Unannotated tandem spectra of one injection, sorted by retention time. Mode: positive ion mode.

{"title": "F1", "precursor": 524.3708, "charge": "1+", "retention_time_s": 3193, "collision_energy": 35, "msms": [[507.419,100],[506.464,47],[184.057,17]]}

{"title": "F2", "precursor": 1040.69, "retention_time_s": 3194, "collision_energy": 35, "msms": [[958.621,45],[910.238,31],[896.250,100],[851.452,78],[649.376,55],[498.483,70],[471.847,88]]}

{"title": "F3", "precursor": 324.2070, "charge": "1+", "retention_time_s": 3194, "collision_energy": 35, "msms": [[268.155,100]]}

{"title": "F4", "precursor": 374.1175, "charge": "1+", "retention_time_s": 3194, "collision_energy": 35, "msms": [[333.095,100]]}

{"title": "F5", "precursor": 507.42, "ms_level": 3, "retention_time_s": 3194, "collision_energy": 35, "msms": [[448.485,100],[447.647,25],[267.501,6],[164.051,3]]}

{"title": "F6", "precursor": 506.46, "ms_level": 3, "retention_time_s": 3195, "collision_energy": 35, "msms": [[448.348,29],[447.473,100],[163.857,8]]}

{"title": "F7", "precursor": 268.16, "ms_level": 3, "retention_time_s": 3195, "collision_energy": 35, "msms": [[252.141,6],[212.113,100]]}

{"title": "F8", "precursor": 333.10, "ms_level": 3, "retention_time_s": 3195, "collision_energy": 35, "msms": [[318.064,100],[303.093,4],[288.106,10]]}

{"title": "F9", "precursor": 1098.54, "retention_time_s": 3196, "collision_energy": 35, "msms": [[1080.451,100],[1060.404,88],[1059.653,80],[994.911,74],[951.657,22],[850.279,35],[798.507,91],[508.017,34],[486.170,24]]}

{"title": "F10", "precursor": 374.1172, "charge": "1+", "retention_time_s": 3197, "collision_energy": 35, "msms": [[350.892,13],[350.282,4],[333.052,100]]}

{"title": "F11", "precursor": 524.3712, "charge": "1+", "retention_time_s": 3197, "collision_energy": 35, "msms": [[507.522,100],[506.512,39],[466.292,4],[185.177,5],[184.097,20]]}

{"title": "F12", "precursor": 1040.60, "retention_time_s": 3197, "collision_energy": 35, "msms": [[1026.722,100],[952.684,25],[896.735,70],[871.677,31],[838.302,34],[788.750,28],[679.363,21],[615.742,4]]}

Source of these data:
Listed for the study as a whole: food metagenome, blank sample
Acquired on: LTQ-FT (Thermo Fisher Scientific)
Sample: food: Pork sausage Vienna; organism: food metagenome
Project: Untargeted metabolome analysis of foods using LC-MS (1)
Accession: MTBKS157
